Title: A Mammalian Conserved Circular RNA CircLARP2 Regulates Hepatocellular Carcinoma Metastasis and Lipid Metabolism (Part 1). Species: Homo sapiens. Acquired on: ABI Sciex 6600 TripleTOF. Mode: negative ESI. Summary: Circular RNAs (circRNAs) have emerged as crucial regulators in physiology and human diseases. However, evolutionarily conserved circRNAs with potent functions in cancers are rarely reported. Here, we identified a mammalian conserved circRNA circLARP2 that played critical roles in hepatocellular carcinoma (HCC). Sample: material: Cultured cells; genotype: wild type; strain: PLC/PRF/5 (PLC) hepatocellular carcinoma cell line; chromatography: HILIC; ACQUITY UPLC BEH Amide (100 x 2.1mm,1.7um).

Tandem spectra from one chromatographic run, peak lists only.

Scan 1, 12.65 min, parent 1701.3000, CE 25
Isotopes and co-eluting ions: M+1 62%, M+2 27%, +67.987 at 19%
281.2495:1.000
282.2528:0.253
309.2815:0.044
464.3171:0.075
728.5630:0.375
729.5660:0.283

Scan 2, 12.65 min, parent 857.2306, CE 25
78.9582:0.047
168.0428:0.147
797.6571:1.000

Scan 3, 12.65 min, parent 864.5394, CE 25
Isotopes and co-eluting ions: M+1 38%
112.9849:0.088
114.0251:0.070
281.2494:1.000
426.9402:0.091
499.4837:0.074
585.7996:0.086
627.7540:0.092
728.5630:0.497

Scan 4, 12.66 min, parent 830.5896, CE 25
152.9948:0.053
281.2494:1.000
295.2669:0.118
309.2813:0.255
323.2967:0.248
329.2517:0.100
383.2975:0.147
464.3201:0.043
770.6022:0.524

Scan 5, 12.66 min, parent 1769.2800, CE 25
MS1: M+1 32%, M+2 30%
86.8480:0.129
88.2770:0.113
92.2509:0.124
103.8834:0.119
281.2494:1.000
282.2536:0.376
301.8771:0.113
301.9694:0.126
728.5668:0.560
729.5656:0.597
989.4419:0.140
1105.6609:0.136
1573.6757:0.144

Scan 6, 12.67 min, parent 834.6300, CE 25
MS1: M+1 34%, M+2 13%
168.0430:0.082
227.2014:0.056
255.2335:1.000
281.2511:0.053
282.2535:0.063
283.2651:0.707
303.2348:0.120
311.2963:0.378
329.2499:0.055
351.3281:0.063
774.6049:0.573

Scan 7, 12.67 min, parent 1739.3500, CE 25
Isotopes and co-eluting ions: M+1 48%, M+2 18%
112.9849:1.000
797.6585:0.210
798.6573:0.205

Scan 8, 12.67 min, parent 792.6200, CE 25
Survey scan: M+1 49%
223.9368:0.044
255.2337:1.000
283.2629:0.044
331.2664:0.144
359.2969:0.112
372.0062:0.044
494.3655:0.069
542.0084:0.051
653.9471:0.055
732.5943:0.421

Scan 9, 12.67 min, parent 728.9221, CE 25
281.2495:1.000
282.2529:0.109
464.3170:0.077

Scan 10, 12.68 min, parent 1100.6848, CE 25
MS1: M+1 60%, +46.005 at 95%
113.0228:0.585
297.0213:0.811
558.6835:0.703
913.8837:1.000

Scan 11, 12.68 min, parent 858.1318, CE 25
78.9582:0.144
168.0429:0.355
797.6569:1.000
798.6602:0.648

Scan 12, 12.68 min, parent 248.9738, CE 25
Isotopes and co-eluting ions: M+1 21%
112.9853:0.006
119.0710:0.006
130.9613:0.005
152.1029:0.006
242.8178:0.006
248.9738:1.000

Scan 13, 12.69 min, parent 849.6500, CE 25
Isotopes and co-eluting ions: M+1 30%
78.9577:0.066
116.9948:0.066
168.0427:0.310
797.6580:1.000
799.6680:0.417

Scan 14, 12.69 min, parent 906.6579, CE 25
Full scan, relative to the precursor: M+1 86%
218.2179:0.215
249.8862:0.208
327.2347:1.000
419.9827:0.274
453.4005:0.224
636.5080:0.268
748.7641:0.298
846.6375:0.797

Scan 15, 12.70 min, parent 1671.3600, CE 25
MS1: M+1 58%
78.9581:0.096
168.0428:0.135
797.6569:1.000
798.6605:0.972

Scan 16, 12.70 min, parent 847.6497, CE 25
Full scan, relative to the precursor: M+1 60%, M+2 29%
78.9582:0.066
168.0428:0.220
787.6539:0.045
797.6569:1.000

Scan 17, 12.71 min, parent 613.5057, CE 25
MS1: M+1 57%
96.8354:0.892
161.5070:0.848
169.4073:1.000
175.8612:0.924
347.3004:0.931

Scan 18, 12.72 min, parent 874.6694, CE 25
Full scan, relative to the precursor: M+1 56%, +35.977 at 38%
92.9915:0.239
316.0050:0.231
401.9337:0.233
472.1626:0.250
538.4041:0.260
797.6574:1.000

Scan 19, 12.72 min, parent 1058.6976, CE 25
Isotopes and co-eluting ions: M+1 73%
112.9848:1.000
196.0770:0.065
944.7079:0.206
1046.3420:0.102

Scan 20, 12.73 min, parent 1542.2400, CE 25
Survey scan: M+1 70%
281.2496:1.000
282.2528:0.265
309.2817:0.134
310.2849:0.043
335.2964:0.061
464.3169:0.045
728.5638:0.358
729.5655:0.306

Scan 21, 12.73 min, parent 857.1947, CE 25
78.9581:0.059
168.0428:0.205
797.6570:1.000

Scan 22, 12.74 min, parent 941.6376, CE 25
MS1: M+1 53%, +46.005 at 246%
88.9728:0.136
96.0624:0.126
128.9589:0.320
129.0187:0.112
168.0424:0.166
202.8154:0.117
204.8517:0.116
301.9493:0.241
650.2946:0.136
797.6568:1.000

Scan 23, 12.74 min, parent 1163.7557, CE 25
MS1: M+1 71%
144.1206:0.145
152.9954:1.000
211.7842:0.173
281.2497:0.294
379.9738:0.166
435.2527:0.207
466.7258:0.151
655.8096:0.160
676.6630:0.156
723.8289:0.163
882.1520:0.162
1073.7323:0.175

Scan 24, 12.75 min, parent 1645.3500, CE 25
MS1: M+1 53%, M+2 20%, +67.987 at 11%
78.9582:0.183
168.0429:0.271
771.6415:1.000
772.6451:0.820
797.6571:0.919
798.6608:0.944

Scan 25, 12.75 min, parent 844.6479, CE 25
78.9581:0.326
152.9957:0.582
279.2337:0.196
281.2495:0.507
283.2664:0.113
301.9004:0.116
307.2655:0.288
335.2973:0.821
339.3285:1.000
417.2435:0.154
475.3201:0.604
493.3332:0.239
757.5792:0.852
784.6298:0.716

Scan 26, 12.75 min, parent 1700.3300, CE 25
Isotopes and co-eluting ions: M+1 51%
78.9581:0.095
95.1588:0.047
168.0430:0.112
193.3558:0.045
281.2492:0.155
335.2958:0.151
728.5701:0.067
754.5817:0.087
797.6556:1.000
798.6584:0.779
826.6401:0.084
827.6396:0.052
1093.2236:0.055
1342.9357:0.046

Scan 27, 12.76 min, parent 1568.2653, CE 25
307.2646:0.086
309.2805:0.052
335.2970:1.000
336.2997:0.292
436.2852:0.063
754.5775:0.337
755.5789:0.278

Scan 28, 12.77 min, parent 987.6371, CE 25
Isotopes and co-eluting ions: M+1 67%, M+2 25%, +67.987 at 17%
146.9607:0.288
174.9559:1.000

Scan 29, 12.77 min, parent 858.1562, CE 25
78.9582:0.169
168.0428:0.409
797.6572:0.737
798.6609:1.000

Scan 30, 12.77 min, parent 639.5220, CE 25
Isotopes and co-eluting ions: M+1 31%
105.0987:0.792
420.0810:0.900
428.3515:0.899
542.9599:0.999
633.3469:1.000

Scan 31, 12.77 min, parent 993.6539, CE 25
89.0236:0.097
101.0236:0.061
112.9849:1.000
113.0237:0.066
119.0346:0.041
179.0555:0.050
180.9734:0.118
301.9481:0.065
797.6615:0.091
947.7146:0.168

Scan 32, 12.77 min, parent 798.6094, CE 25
78.9581:0.420
122.9847:0.048
168.0428:1.000
169.0465:0.095

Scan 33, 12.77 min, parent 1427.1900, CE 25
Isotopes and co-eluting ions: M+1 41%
170.0922:0.750
404.6902:1.000
419.7631:0.910
492.2109:0.977
772.6390:0.963

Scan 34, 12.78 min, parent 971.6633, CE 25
89.0236:1.000
101.0236:0.921
113.0238:0.545
115.9204:0.161
119.0343:0.396
130.9832:0.271
143.0340:0.344
158.9778:0.849
161.0452:0.337
179.0562:0.532
646.6178:0.100
647.6216:0.320
791.6734:0.147
809.6706:0.206

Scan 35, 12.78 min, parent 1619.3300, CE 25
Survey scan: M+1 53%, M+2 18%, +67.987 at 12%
78.9581:0.083
168.0429:0.126
771.6411:1.000
772.6450:0.909

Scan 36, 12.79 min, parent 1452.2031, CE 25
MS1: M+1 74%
78.9894:0.167
116.1437:0.210
359.1111:0.194
797.6545:1.000
845.5382:0.203
989.7816:0.218

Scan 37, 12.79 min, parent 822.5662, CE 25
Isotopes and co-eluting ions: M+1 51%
168.0424:0.102
305.2493:0.164
307.2660:0.090
309.2816:0.072
331.2649:0.050
335.2968:1.000
436.2862:0.073
754.5778:0.432
772.6453:0.629

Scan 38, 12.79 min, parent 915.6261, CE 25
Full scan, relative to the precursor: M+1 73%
102.9561:1.000
128.9586:0.181
151.8312:0.214
168.0428:0.221
451.9757:0.222
555.7647:0.181
693.1974:0.233
771.6381:0.836
797.6591:0.261

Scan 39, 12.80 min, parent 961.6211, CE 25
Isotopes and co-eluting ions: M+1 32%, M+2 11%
146.9608:0.246
174.9559:1.000

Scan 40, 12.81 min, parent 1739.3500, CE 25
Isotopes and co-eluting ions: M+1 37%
88.7282:0.041
112.9848:1.000
118.6153:0.040
146.9599:0.040
168.0430:0.044
170.1106:0.045
222.3170:0.040
485.1228:0.044
797.6569:0.217
798.6627:0.170
930.7059:0.040
1053.0181:0.047

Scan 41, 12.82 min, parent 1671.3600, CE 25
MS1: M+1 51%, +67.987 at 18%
78.9580:0.116
168.0431:0.167
797.6569:0.986
798.6613:1.000

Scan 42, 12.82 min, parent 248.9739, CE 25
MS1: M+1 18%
112.9848:0.047
131.0542:0.005
170.1047:0.006
201.2427:0.006
248.9739:1.000

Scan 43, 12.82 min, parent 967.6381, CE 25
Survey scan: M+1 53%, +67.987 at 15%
112.9849:1.000
180.9729:0.089
771.6385:0.138

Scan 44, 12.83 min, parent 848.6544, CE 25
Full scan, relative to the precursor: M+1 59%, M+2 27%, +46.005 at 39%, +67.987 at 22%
78.9582:0.073
78.9856:0.049
168.0430:0.242
268.0710:0.057
303.2333:0.072
327.2338:0.080
328.2375:0.083
335.2965:0.729
757.7223:0.062
766.4242:0.063
771.6369:0.258
780.5970:0.188
798.6592:1.000

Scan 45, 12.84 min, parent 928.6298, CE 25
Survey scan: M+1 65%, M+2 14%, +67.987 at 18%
112.9849:1.000

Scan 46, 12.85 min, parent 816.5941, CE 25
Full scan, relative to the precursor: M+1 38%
78.9582:0.081
152.9956:0.052
229.1989:0.060
281.2497:1.000
283.2411:0.291
309.2812:0.144
327.2341:0.779
337.8707:0.060
485.5699:0.054
488.3514:0.059
492.3478:0.087
506.3640:0.191
756.5933:0.309
816.5912:0.226

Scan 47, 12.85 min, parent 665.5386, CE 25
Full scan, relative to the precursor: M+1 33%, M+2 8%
276.0809:0.875
311.1590:0.976
323.3785:1.000
478.5251:0.906

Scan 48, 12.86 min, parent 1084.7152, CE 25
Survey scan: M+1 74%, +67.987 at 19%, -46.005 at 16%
112.9849:1.000
124.9524:0.044
174.9558:0.213
196.1306:0.053
257.2479:0.051
262.0029:0.053
970.7194:0.224

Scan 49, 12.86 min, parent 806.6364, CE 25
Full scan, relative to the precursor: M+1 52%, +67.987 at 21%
241.2186:0.104
255.2335:1.000
256.2371:0.057
269.2505:0.283
281.2503:0.200
282.2523:0.229
283.2630:0.082
301.9008:0.073
329.2512:0.435
391.1298:0.072
494.3738:0.060
508.3778:0.078
746.6077:0.653

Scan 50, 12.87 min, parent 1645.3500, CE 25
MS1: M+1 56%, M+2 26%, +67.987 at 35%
78.9583:0.138
168.0427:0.239
301.9474:0.083
771.6417:0.875
772.6447:0.804
797.6575:0.957
798.6617:1.000

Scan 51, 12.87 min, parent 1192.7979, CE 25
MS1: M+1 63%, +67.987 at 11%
89.0234:0.628
101.0235:0.701
113.0234:0.387
119.0342:0.333
143.0341:0.395
161.0450:0.621
174.9557:0.116
179.0559:0.819
221.0671:0.447
263.0781:0.105
660.6339:0.288
822.6860:0.355
984.7347:0.129
1146.7916:1.000

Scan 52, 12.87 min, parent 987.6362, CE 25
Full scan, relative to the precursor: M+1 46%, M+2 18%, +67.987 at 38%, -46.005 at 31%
146.9607:0.239
174.9558:1.000

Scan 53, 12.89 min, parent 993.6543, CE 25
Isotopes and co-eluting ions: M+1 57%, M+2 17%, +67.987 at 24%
112.9849:1.000
180.9732:0.112
797.6556:0.144

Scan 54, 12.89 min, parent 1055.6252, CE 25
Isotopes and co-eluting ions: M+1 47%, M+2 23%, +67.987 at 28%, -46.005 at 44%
146.9611:0.106
174.9558:1.000
242.9446:0.125

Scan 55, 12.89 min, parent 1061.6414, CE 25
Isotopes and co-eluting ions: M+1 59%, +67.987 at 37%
112.9849:1.000
180.9729:0.128
248.9618:0.049
795.5343:0.041
916.8620:0.042

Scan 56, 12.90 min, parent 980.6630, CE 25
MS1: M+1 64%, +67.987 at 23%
105.4616:0.066
112.9849:1.000
256.3972:0.107

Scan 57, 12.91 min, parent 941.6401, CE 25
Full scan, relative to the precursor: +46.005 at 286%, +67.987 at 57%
120.8314:0.126
128.9592:0.294
138.1525:0.124
160.0870:0.119
168.0429:0.189
797.6602:1.000

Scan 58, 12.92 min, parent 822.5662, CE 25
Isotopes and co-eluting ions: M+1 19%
101.0993:0.134
140.0121:0.144
217.7835:0.140
277.2195:0.152
279.2355:0.423
281.2502:0.293
303.2354:0.239
305.2504:0.929
307.2658:0.893
309.2804:0.182
335.2957:1.000
337.3115:0.272
754.5823:0.724
772.6474:0.987

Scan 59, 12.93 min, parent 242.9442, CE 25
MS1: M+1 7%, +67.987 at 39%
146.9608:0.285
174.9559:1.000

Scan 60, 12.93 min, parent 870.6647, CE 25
78.9581:0.248
152.9955:0.460
250.2928:0.053
281.2493:0.393
305.2495:1.000
333.2808:0.327
365.3445:0.743
417.2433:0.125
501.3370:0.419
519.3480:0.190
520.3992:0.051
597.6051:0.054
783.5922:0.505
810.6441:0.478

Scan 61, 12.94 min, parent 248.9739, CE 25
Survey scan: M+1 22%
112.9849:0.197
180.9120:0.008
248.9740:1.000

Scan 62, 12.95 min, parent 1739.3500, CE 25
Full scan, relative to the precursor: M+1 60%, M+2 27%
112.9849:1.000
213.6020:0.043
213.6252:0.049
797.6541:0.246
798.6636:0.171

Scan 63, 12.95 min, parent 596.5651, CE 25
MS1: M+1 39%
313.9448:1.000
395.7760:0.892
404.0659:0.964
483.4824:0.910

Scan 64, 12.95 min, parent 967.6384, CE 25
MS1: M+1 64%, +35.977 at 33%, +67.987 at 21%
112.9850:1.000
180.9719:0.107
457.0128:0.080
490.7997:0.071
771.6443:0.121
905.3298:0.066

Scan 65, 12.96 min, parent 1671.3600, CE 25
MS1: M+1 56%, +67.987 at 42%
78.9580:0.108
168.0428:0.149
797.6565:1.000
798.6609:0.955

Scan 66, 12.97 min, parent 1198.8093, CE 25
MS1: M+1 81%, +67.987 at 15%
89.0235:0.464
101.0236:0.583
112.9850:0.237
113.0237:0.276
119.0337:0.176
143.0340:0.366
161.0453:1.000
179.0557:0.758
221.0662:0.465
263.0758:0.158
301.9036:0.247
588.1917:0.123
666.6448:0.137
1152.7955:0.944

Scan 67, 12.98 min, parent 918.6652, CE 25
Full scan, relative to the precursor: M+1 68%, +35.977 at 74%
104.9532:0.159
128.1159:0.052
172.9097:0.051
229.1965:0.067
283.2437:0.414
327.2339:1.000
367.3549:0.068
530.3981:0.092
548.4153:0.231
548.5012:0.051
858.6420:0.483

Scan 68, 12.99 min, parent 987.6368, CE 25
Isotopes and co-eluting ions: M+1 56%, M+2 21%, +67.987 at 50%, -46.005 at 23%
112.9852:0.053
146.9608:0.251
174.9559:1.000

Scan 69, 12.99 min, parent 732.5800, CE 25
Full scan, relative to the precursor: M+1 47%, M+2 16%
112.9848:1.000
255.2340:0.204
301.9489:0.064
732.5828:0.048

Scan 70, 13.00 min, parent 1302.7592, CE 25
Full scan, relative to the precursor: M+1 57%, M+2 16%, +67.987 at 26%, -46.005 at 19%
112.9847:1.000
161.0444:0.327
180.9719:0.260
208.1730:0.321
301.9013:0.558
694.3494:0.280

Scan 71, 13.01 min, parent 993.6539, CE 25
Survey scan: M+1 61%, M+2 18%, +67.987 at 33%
112.9849:1.000
180.9732:0.120
797.6557:0.101

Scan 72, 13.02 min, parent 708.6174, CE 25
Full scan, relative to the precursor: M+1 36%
89.0236:1.000

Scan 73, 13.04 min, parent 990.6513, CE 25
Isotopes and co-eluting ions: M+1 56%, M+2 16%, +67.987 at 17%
112.9848:1.000
174.9561:0.061
180.9727:0.089
830.6378:0.052

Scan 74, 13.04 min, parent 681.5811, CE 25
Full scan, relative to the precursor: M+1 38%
110.0515:0.720
332.1678:0.691
345.2271:0.711
419.4614:1.000

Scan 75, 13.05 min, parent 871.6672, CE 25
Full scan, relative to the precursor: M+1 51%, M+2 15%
78.9581:0.087
168.0428:0.192
811.6724:1.000

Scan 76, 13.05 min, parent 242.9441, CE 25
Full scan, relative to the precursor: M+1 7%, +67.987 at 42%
146.9607:0.255
174.9558:1.000

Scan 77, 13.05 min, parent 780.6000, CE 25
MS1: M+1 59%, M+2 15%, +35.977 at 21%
305.2496:1.000
307.2649:0.062
333.2810:0.896
335.2988:0.225
361.3107:0.103
464.3163:0.058
492.3489:0.076
780.5936:0.342

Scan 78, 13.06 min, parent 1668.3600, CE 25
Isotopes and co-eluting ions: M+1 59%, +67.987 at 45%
77.5878:0.048
78.9580:0.092
83.8103:0.044
87.4326:0.050
103.5627:0.042
106.0187:0.048
136.3004:0.046
168.0431:0.144
281.2496:0.054
318.4738:0.055
459.3873:0.048
797.6553:1.000
798.6600:0.830
799.6623:0.082

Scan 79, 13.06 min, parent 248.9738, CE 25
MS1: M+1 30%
112.9849:0.132
248.9739:1.000

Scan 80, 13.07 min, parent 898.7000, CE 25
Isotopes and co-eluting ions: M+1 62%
89.0236:1.000

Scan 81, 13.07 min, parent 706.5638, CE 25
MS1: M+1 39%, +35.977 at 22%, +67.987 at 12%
87.0080:0.087
112.9849:1.000

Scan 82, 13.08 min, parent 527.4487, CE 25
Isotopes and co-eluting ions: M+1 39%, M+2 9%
301.9519:0.014
527.4488:1.000

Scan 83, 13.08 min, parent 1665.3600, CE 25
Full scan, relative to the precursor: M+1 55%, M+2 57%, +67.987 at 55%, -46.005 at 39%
89.0236:0.495
101.0234:0.388
113.0237:0.220
119.0345:0.312
143.0347:0.089
161.0447:0.087
179.0558:0.157
365.3441:0.113
390.5562:0.067
646.6205:0.562
647.6204:0.507
808.6712:1.000
809.6748:0.991
1098.6355:0.078

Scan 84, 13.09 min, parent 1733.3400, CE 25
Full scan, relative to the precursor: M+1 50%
112.9849:1.000
144.8981:0.044
229.2535:0.045
301.8983:0.083
575.8350:0.051
684.8876:0.056

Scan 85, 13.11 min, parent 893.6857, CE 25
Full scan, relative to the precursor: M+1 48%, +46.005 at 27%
82.9532:0.366
84.0082:1.000
89.0235:0.558
101.0236:0.430
113.0237:0.269
118.9656:0.540
119.0349:0.366
142.9661:0.201
188.0780:0.204
202.9879:0.311
383.3011:0.174
591.5284:0.181
646.6177:0.725
808.6679:0.542

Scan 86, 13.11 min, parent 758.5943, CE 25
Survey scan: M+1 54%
112.9849:1.000
281.2503:0.215
309.2815:0.043
758.5957:0.077

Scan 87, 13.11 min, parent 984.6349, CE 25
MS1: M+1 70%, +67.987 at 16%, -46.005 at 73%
89.0233:0.213
101.0234:0.186
113.0237:0.155
119.0343:0.068
143.0348:0.058
146.9609:0.322
161.0452:0.102
174.9559:1.000
179.0559:0.142
301.8994:0.125
303.2356:0.105
365.3445:0.069
660.6360:0.131
892.6168:0.136

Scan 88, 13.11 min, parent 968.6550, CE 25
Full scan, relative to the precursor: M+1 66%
100.9329:0.170
115.9200:1.000
158.9753:0.842
259.0391:0.061
301.9034:0.141
344.9086:0.063
352.7979:0.059

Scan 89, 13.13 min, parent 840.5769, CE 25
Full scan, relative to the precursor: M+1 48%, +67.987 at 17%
253.2175:0.113
281.2494:1.000
283.2656:0.092
301.9016:0.075
309.2798:0.290
311.2975:0.280
337.3130:0.103
772.5883:0.624

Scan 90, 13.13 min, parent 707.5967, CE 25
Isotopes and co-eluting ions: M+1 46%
112.9849:1.000
131.9300:0.159
217.7847:0.193
337.9745:0.144
676.2864:0.167

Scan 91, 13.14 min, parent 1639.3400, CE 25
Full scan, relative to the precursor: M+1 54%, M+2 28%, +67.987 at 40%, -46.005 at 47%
89.0236:0.984
90.9257:0.270
101.0238:0.551
113.0235:0.327
119.0346:0.354
592.9547:0.265
620.5999:0.428
621.6061:0.446
646.6258:0.484
647.6215:0.410
782.6623:0.606
783.6570:1.000
808.6732:0.969
809.6725:0.799
